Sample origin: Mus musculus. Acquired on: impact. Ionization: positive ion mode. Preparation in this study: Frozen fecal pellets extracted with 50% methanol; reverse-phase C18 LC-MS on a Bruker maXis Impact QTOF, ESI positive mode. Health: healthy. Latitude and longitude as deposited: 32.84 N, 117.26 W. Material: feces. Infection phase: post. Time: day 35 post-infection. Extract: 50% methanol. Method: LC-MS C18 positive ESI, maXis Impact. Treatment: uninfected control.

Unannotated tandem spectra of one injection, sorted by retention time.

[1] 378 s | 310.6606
[105.075,79]
[123.048,275]
[145.104,87]
[147.121,104]
[185.136,79]
[186.027,121]
[199.153,77]
[202.021,115]
[204.036,84]
[220.032,224]
[222.047,129]
[230.016,138]
[238.042,291]
[240.058,236]
[248.027,407]
[266.037,999]
[267.043,98]
[284.047,125]

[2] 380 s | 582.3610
[146.064,999]
[147.068,100]
[174.059,641]
[175.063,78]
[192.070,766]
[193.073,108]
[245.157,53]
[337.256,37]
[355.266,697]
[356.269,185]

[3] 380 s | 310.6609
[119.090,92]
[123.048,382]
[147.122,92]
[159.123,82]
[184.013,85]
[186.026,88]
[202.022,93]
[204.038,167]
[220.031,223]
[222.047,163]
[230.017,170]
[238.042,430]
[239.183,86]
[240.057,251]
[248.027,433]
[266.036,999]
[267.042,109]
[284.048,157]

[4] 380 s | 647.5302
[95.090,53]
[109.106,61]
[121.106,44]
[123.122,50]
[135.122,36]
[137.136,42]
[161.137,31]
[243.215,84]
[261.225,178]
[262.229,33]
[279.236,999]
[280.238,184]
[297.245,249]
[298.248,49]
[315.257,38]

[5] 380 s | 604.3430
[146.064,51]
[192.070,76]
[214.051,999]
[215.054,115]
[355.268,76]
[356.267,46]
[413.268,406]
[414.272,96]
[431.275,60]

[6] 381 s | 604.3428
[146.065,38]
[192.069,47]
[193.071,41]
[214.051,999]
[215.055,127]
[355.268,59]
[356.270,30]
[413.267,414]
[414.272,100]
[431.277,43]

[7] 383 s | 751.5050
[131.076,283]
[679.461,999]
[680.464,321]

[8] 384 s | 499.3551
[95.091,42]
[109.107,41]
[131.076,56]
[147.121,41]
[157.105,34]
[293.250,37]
[315.195,41]
[317.245,42]
[333.242,102]
[337.250,43]
[461.292,193]
[461.796,94]
[462.273,62]
[479.313,66]
[496.315,72]
[497.238,83]
[497.310,999]
[497.804,378]

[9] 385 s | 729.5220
[103.080,170]
[117.096,128]
[131.075,999]
[132.078,67]
[175.136,61]
[189.115,45]
[247.156,33]

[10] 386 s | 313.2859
[69.076,223]
[81.075,621]
[83.091,297]
[93.075,258]
[95.090,999]
[97.070,212]
[97.106,333]
[105.074,253]
[107.089,350]
[109.106,512]
[119.090,310]
[121.105,423]
[133.106,450]
[135.121,384]
[147.121,408]
[149.135,346]
[161.139,238]
[293.212,217]

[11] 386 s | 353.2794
[95.090,63]
[151.044,65]
[167.037,39]
[179.038,999]
[197.049,134]
[299.092,59]
[337.206,38]
[351.253,53]

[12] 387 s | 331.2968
[81.076,541]
[83.091,504]
[93.076,463]
[95.091,983]
[97.070,352]
[97.106,489]
[107.089,643]
[109.106,999]
[119.090,395]
[121.106,740]
[123.122,370]
[133.106,731]
[135.122,800]
[147.121,623]
[149.137,613]
[163.152,525]
[245.230,452]
[263.241,559]

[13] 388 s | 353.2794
[151.044,50]
[179.038,999]
[180.042,64]
[197.049,58]
[351.253,41]

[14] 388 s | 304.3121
[91.060,828]
[92.062,40]
[212.241,999]
[213.244,124]

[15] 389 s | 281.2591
[81.075,55]
[95.091,100]
[104.112,78]
[121.107,95]
[132.015,54]
[136.934,65]
[147.124,54]
[149.027,222]
[149.139,56]
[152.022,89]
[177.016,346]
[178.016,52]
[179.010,74]
[180.963,91]
[193.978,197]
[235.004,999]
[236.005,154]
[237.001,60]

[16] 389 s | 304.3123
[91.060,999]
[92.063,97]
[212.241,880]
[213.244,108]

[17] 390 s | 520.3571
[86.102,37]
[104.112,253]
[125.005,71]
[184.077,999]
[185.081,80]
[258.113,34]
[337.276,34]
[502.331,51]
[517.352,55]
[518.360,30]

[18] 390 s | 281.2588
[95.088,55]
[119.091,57]
[121.105,51]
[125.009,52]
[133.071,56]
[133.107,51]
[135.123,58]
[137.137,46]
[147.121,63]
[149.025,115]
[152.022,83]
[177.015,333]
[184.076,52]
[193.977,146]
[194.984,49]
[235.003,999]
[236.007,159]
[236.998,68]

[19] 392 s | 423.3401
[93.074,88]
[107.088,67]
[109.106,66]
[121.109,75]
[123.050,90]
[131.090,81]
[135.124,108]
[149.101,999]
[149.136,98]
[150.104,148]
[151.082,96]
[157.107,96]
[174.107,75]
[175.114,86]
[189.131,344]
[190.134,76]
[201.130,84]
[203.147,160]

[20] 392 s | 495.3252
[119.090,91]
[123.122,85]
[130.072,182]
[131.076,137]
[149.099,84]
[164.110,95]
[165.096,96]
[179.074,150]
[188.148,500]
[222.131,999]
[223.136,177]
[258.119,246]
[331.222,85]
[335.212,472]
[336.217,154]
[411.256,104]
[476.250,200]
[493.297,133]

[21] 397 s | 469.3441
[85.035,232]
[95.088,289]
[103.080,232]
[119.089,238]
[131.074,694]
[140.072,266]
[147.123,317]
[149.101,999]
[149.137,323]
[150.103,292]
[155.013,596]
[157.104,292]
[189.131,351]
[190.134,338]
[431.257,292]
[466.301,480]
[467.275,491]
[467.317,346]

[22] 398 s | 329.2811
[81.075,740]
[93.076,419]
[95.091,999]
[107.091,438]
[109.106,825]
[119.091,241]
[121.106,758]
[123.121,330]
[133.105,247]
[135.121,460]
[139.116,271]
[145.106,294]
[147.122,321]
[149.137,327]
[161.136,320]
[243.215,240]
[261.224,783]
[279.235,908]

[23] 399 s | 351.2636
[123.049,999]
[124.052,69]
[137.066,48]
[149.064,31]
[305.250,80]
[333.247,124]
[349.237,146]

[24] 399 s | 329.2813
[81.075,534]
[93.075,383]
[95.091,999]
[107.090,389]
[109.106,775]
[119.089,290]
[121.106,508]
[123.123,325]
[131.090,200]
[133.105,260]
[135.121,437]
[145.107,226]
[147.122,259]
[149.137,207]
[155.112,207]
[161.137,260]
[261.224,437]
[279.234,334]

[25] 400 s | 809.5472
[131.076,526]
[132.078,155]
[351.254,238]
[483.312,306]
[737.502,999]
[738.504,339]

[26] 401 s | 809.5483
[131.075,491]
[132.078,119]
[351.253,248]
[483.307,276]
[737.502,999]
[738.505,369]

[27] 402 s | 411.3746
[81.076,133]
[95.090,102]
[107.091,139]
[121.106,143]
[135.084,122]
[135.119,108]
[147.122,191]
[149.101,660]
[150.104,111]
[159.122,145]
[174.105,123]
[175.116,260]
[185.138,99]
[189.131,999]
[190.136,112]
[191.146,95]
[203.146,157]
[213.165,88]

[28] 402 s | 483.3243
[133.091,36]
[147.121,43]
[149.101,134]
[165.094,33]
[166.088,34]
[189.131,52]
[203.143,34]
[308.299,112]
[309.236,35]
[309.300,57]
[333.244,102]
[334.244,43]
[423.327,56]
[441.344,111]
[446.292,41]
[464.288,35]
[481.330,999]

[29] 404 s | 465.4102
[95.094,40]
[121.104,47]
[135.123,51]
[145.106,46]
[147.123,74]
[149.101,999]
[150.104,130]
[151.078,71]
[159.120,71]
[175.116,120]
[189.131,751]
[190.136,130]
[203.146,143]
[255.213,58]
[315.234,41]
[329.287,45]
[411.364,248]
[412.365,79]

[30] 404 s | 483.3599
[89.065,88]
[93.075,51]
[106.070,55]
[121.107,41]
[131.077,40]
[133.091,109]
[149.099,68]
[151.081,88]
[166.092,50]
[177.124,42]
[189.132,63]
[308.294,42]
[309.303,42]
[313.279,46]
[333.245,125]
[481.223,50]
[481.332,999]

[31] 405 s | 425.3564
[85.033,92]
[95.092,48]
[119.089,62]
[121.106,64]
[123.119,47]
[147.120,61]
[149.100,999]
[150.105,129]
[151.079,68]
[163.116,46]
[165.096,69]
[175.116,76]
[189.132,295]
[191.111,72]
[201.132,57]
[203.148,106]
[257.196,134]
[335.190,90]

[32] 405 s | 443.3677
[107.089,72]
[121.106,84]
[133.105,87]
[135.120,99]
[147.122,76]
[149.100,999]
[150.102,71]
[151.080,132]
[159.120,133]
[165.095,117]
[175.116,140]
[189.132,507]
[190.134,106]
[191.111,144]
[203.148,171]
[213.167,92]
[423.328,81]
[425.341,185]

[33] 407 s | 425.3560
[135.120,46]
[145.105,106]
[149.100,999]
[149.139,49]
[150.104,133]
[151.081,50]
[151.119,50]
[174.107,64]
[175.115,98]
[189.132,478]
[190.133,93]
[199.121,41]
[201.132,41]
[203.145,102]
[215.148,60]
[227.177,44]
[309.259,118]
[355.265,48]

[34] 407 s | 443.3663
[107.091,64]
[109.106,56]
[121.105,74]
[123.121,75]
[135.120,93]
[145.107,55]
[147.120,89]
[149.100,999]
[150.104,105]
[151.079,132]
[174.107,62]
[175.116,194]
[189.131,674]
[190.135,135]
[191.112,73]
[203.146,152]
[215.144,55]
[425.342,99]

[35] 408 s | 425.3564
[121.109,78]
[135.120,76]
[145.106,120]
[147.121,75]
[149.100,999]
[149.138,61]
[150.104,104]
[151.080,65]
[159.121,65]
[175.116,192]
[189.132,440]
[190.135,69]
[191.110,56]
[203.148,162]
[215.183,79]
[309.260,115]
[310.261,73]
[355.219,84]

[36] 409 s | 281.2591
[79.060,278]
[81.075,662]
[83.091,402]
[91.060,263]
[93.075,379]
[95.091,999]
[105.075,240]
[107.090,317]
[109.106,590]
[119.090,423]
[121.106,545]
[123.122,237]
[133.106,474]
[135.122,299]
[147.120,297]
[149.137,235]
[161.137,261]
[235.003,549]

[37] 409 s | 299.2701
[69.077,254]
[81.076,632]
[83.091,453]
[93.075,435]
[95.091,999]
[97.106,470]
[105.075,286]
[107.091,392]
[109.106,620]
[119.090,333]
[121.106,556]
[123.121,221]
[133.106,488]
[135.121,476]
[147.122,374]
[149.136,316]
[161.137,309]
[163.153,281]

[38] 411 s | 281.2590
[81.076,646]
[83.091,387]
[91.060,227]
[93.075,386]
[95.090,999]
[97.107,310]
[105.075,300]
[107.090,364]
[109.106,605]
[119.090,344]
[121.106,364]
[133.105,378]
[135.121,302]
[147.121,370]
[149.136,228]
[161.137,254]
[163.153,185]
[235.002,296]

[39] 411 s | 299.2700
[69.077,254]
[81.076,579]
[83.091,323]
[91.060,202]
[93.075,385]
[95.091,999]
[97.106,340]
[105.074,211]
[107.090,318]
[109.106,524]
[119.091,294]
[121.106,432]
[123.121,221]
[133.106,426]
[135.121,359]
[147.121,360]
[149.137,228]
[161.137,183]

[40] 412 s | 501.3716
[121.108,59]
[123.122,60]
[131.075,211]
[137.102,47]
[187.040,61]
[208.102,51]
[327.178,55]
[334.233,60]
[337.272,299]
[341.231,49]
[350.242,120]
[350.741,58]
[353.199,50]
[371.212,86]
[443.253,66]
[483.350,56]
[498.364,70]
[499.376,999]

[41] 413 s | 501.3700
[131.078,84]
[331.269,48]
[337.271,42]
[353.207,51]
[371.216,44]
[413.196,46]
[419.222,51]
[443.262,65]
[498.364,118]
[499.302,122]
[499.376,999]

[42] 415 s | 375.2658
[95.093,55]
[109.107,38]
[123.050,117]
[123.086,59]
[137.063,46]
[149.064,101]
[150.071,68]
[151.080,999]
[152.084,114]
[163.080,81]
[165.095,39]
[175.150,35]
[177.095,90]
[189.095,34]
[191.109,213]
[205.128,97]
[337.207,99]
[355.218,45]

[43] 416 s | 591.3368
[180.106,320]
[181.109,34]
[299.142,53]
[301.158,999]
[302.161,178]
[303.173,138]
[466.235,221]
[467.238,72]

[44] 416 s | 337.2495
[123.049,999]
[124.051,80]
[137.063,55]
[180.106,34]
[180.961,33]
[229.140,34]
[261.103,36]
[277.216,51]
[301.160,37]
[305.212,111]
[319.198,74]

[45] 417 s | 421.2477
[105.076,40]
[121.104,40]
[141.095,67]
[145.106,60]
[146.986,724]
[161.136,38]
[164.995,55]
[165.096,33]
[173.136,34]
[203.048,181]
[221.059,468]
[222.065,35]
[321.146,999]
[322.152,97]
[337.208,94]
[355.217,63]
[418.339,52]
[419.181,69]

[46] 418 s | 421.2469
[95.091,54]
[105.072,41]
[109.106,66]
[141.094,65]
[146.986,792]
[147.989,55]
[149.061,48]
[159.122,53]
[165.094,41]
[173.137,58]
[203.048,176]
[221.059,592]
[321.147,999]
[322.152,103]
[337.206,98]
[351.188,80]
[355.216,89]
[419.184,144]

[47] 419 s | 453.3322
[81.075,297]
[109.106,308]
[115.043,965]
[135.123,425]
[137.063,692]
[149.102,415]
[151.079,533]
[161.134,449]
[165.095,999]
[178.099,294]
[191.110,511]
[203.110,501]
[303.234,266]
[317.250,560]
[357.275,501]
[361.276,332]

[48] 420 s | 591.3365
[180.105,346]
[181.108,44]
[214.051,37]
[299.143,61]
[301.157,999]
[302.160,193]
[303.173,206]
[304.176,44]
[466.235,187]
[467.236,44]

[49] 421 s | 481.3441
[81.075,132]
[95.089,300]
[109.106,169]
[149.100,363]
[165.094,999]
[166.099,205]
[177.097,204]
[184.080,170]
[187.041,496]
[189.131,138]
[191.113,140]
[205.126,221]
[224.095,961]
[231.145,153]
[317.249,975]
[318.253,177]
[425.342,253]
[479.314,133]

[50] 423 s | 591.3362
[103.079,41]
[117.094,50]
[131.075,184]
[180.106,606]
[181.111,47]
[277.217,34]
[299.142,649]
[300.146,181]
[301.158,999]
[302.161,215]
[303.173,316]
[304.177,58]
[464.221,105]
[465.230,42]
[466.234,164]
[467.242,64]
[555.346,35]
[555.843,36]

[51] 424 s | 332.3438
[91.060,898]
[92.063,68]
[240.272,999]
[241.277,127]

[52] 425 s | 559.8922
[103.046,78]
[103.081,157]
[117.095,122]
[131.076,999]
[132.079,110]
[133.094,124]
[141.094,61]
[175.137,260]
[189.123,77]
[201.101,104]
[230.117,95]
[327.181,76]
[526.344,946]
[526.793,67]
[526.845,415]
[527.351,120]
[557.374,136]
[558.347,73]

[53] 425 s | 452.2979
[81.076,111]
[93.075,88]
[95.088,76]
[105.074,96]
[107.090,80]
[109.101,76]
[120.016,321]
[121.001,84]
[121.106,69]
[123.049,71]
[123.122,140]
[135.123,94]
[138.026,383]
[149.138,203]
[162.027,999]
[165.092,70]
[180.037,146]
[449.286,75]

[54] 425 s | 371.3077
[81.076,540]
[93.076,447]
[95.091,446]
[105.075,514]
[107.091,908]
[109.106,654]
[119.090,532]
[121.106,725]
[133.106,809]
[135.122,993]
[147.122,952]
[149.136,999]
[161.136,817]
[173.137,511]
[175.152,575]
[187.151,442]
[201.168,521]
[215.183,618]

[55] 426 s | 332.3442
[91.060,715]
[92.064,43]
[240.272,999]
[241.276,123]

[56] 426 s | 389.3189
[95.091,346]
[105.075,302]
[107.090,358]
[109.106,309]
[119.091,274]
[121.107,298]
[133.106,359]
[135.121,455]
[147.121,555]
[149.137,349]
[159.121,235]
[161.136,389]
[175.152,337]
[189.167,271]
[215.184,447]
[229.197,283]
[371.297,999]
[372.300,277]

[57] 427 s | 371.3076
[93.075,492]
[95.090,608]
[105.075,435]
[107.091,679]
[109.105,750]
[119.089,518]
[121.106,747]
[133.106,631]
[135.122,649]
[145.107,490]
[147.120,999]
[149.136,744]
[159.121,662]
[161.135,819]
[175.153,578]
[201.168,664]
[215.184,905]
[229.199,460]

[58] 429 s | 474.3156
[103.082,102]
[109.106,122]
[119.088,114]
[131.075,292]
[149.101,213]
[159.120,123]
[161.138,102]
[165.095,259]
[174.096,113]
[189.128,112]
[194.108,111]
[201.099,199]
[203.113,123]
[205.126,97]
[230.120,199]
[438.292,999]
[438.789,534]
[439.294,134]

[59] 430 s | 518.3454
[87.050,320]
[103.045,709]
[108.088,320]
[117.095,999]
[131.077,287]
[175.137,866]
[225.164,274]
[233.182,280]
[375.209,274]
[389.251,422]
[433.246,367]
[482.315,311]
[489.322,388]
[491.289,536]
[515.333,478]
[515.373,863]
[516.276,274]
[516.371,647]

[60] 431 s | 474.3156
[107.055,145]
[121.103,178]
[131.074,318]
[149.102,166]
[159.115,139]
[160.061,209]
[165.095,971]
[189.128,175]
[201.099,281]
[205.119,176]
[230.118,232]
[259.147,180]
[307.165,211]
[315.234,212]
[438.290,999]
[438.789,771]
[439.289,340]
[439.796,184]

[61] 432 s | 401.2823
[95.091,40]
[121.107,31]
[123.085,49]
[133.104,35]
[135.122,70]
[149.134,33]
[151.080,999]
[152.083,117]
[163.119,35]
[177.095,76]
[191.110,314]
[192.114,44]
[205.126,100]

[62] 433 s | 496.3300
[98.990,174]
[117.059,103]
[123.122,77]
[139.080,82]
[155.015,999]
[165.095,81]
[175.139,118]
[331.222,87]
[389.260,74]
[467.312,123]
[467.813,97]
[494.296,107]
[494.339,118]

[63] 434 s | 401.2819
[95.092,31]
[123.085,37]
[123.121,33]
[133.106,44]
[135.120,57]
[145.104,37]
[147.122,42]
[151.080,999]
[152.083,84]
[159.121,32]
[177.096,81]
[189.094,70]
[191.110,385]
[192.114,55]
[203.113,38]
[205.125,144]
[257.230,41]

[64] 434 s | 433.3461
[109.107,127]
[121.106,117]
[123.049,261]
[135.123,137]
[147.122,174]
[149.100,150]
[150.102,115]
[159.120,160]
[161.135,185]
[173.135,129]
[215.184,143]
[255.215,999]
[256.217,219]
[273.223,832]
[274.229,199]
[413.342,168]
[415.321,206]
[416.325,117]

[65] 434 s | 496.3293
[98.989,395]
[117.096,73]
[147.119,71]
[155.014,999]
[159.125,64]
[165.096,64]
[173.025,144]
[229.048,78]
[252.148,66]
[331.174,103]
[389.219,154]
[447.258,154]
[467.318,80]
[467.813,83]
[468.313,62]
[493.297,203]
[494.291,90]

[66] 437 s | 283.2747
[69.077,589]
[81.076,388]
[83.092,859]
[93.075,826]
[95.090,858]
[97.070,694]
[97.106,699]
[107.090,999]
[109.106,519]
[111.085,354]
[111.122,274]
[121.106,940]
[125.099,378]
[135.121,928]
[139.117,391]
[149.137,860]
[153.131,312]
[163.152,561]

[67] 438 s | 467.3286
[149.101,37]
[151.079,38]
[194.130,60]
[317.249,999]
[318.251,166]
[464.309,33]
[465.302,65]

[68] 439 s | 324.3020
[67.061,276]
[79.060,199]
[81.076,884]
[93.075,298]
[95.091,999]
[105.075,260]
[107.090,243]
[109.106,564]
[119.090,241]
[121.106,315]
[123.122,216]
[133.106,297]
[135.121,249]
[147.121,234]
[149.137,195]
[161.137,257]
[306.283,950]
[307.270,366]

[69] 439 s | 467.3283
[109.107,32]
[149.100,47]
[151.080,31]
[194.132,110]
[317.248,999]
[318.252,190]
[465.303,117]

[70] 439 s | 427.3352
[135.122,51]
[151.079,999]
[152.083,88]
[165.097,100]
[177.097,57]
[191.111,211]
[192.115,38]
[205.126,131]
[339.224,117]
[357.232,84]

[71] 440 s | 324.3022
[62.067,166]
[67.060,304]
[79.060,225]
[81.076,830]
[91.060,213]
[93.075,279]
[95.090,999]
[105.075,170]
[107.091,235]
[109.106,519]
[119.091,196]
[121.106,242]
[123.121,175]
[133.105,252]
[161.136,169]
[186.225,728]
[306.282,794]
[307.269,229]

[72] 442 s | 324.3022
[67.060,69]
[79.060,58]
[81.075,163]
[91.060,39]
[93.075,72]
[95.091,204]
[105.074,45]
[107.090,43]
[109.107,105]
[119.091,42]
[121.106,51]
[123.122,48]
[133.105,54]
[184.209,109]
[186.226,999]
[187.229,76]
[306.283,140]
[307.268,51]

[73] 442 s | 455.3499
[95.090,287]
[107.089,105]
[109.107,143]
[115.042,999]
[133.108,111]
[135.122,100]
[145.105,100]
[151.078,109]
[161.138,109]
[165.093,117]
[203.183,102]
[363.289,176]
[453.262,192]

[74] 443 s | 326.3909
[81.076,47]
[95.092,63]
[184.210,97]
[186.226,999]
[187.228,125]
[306.280,54]
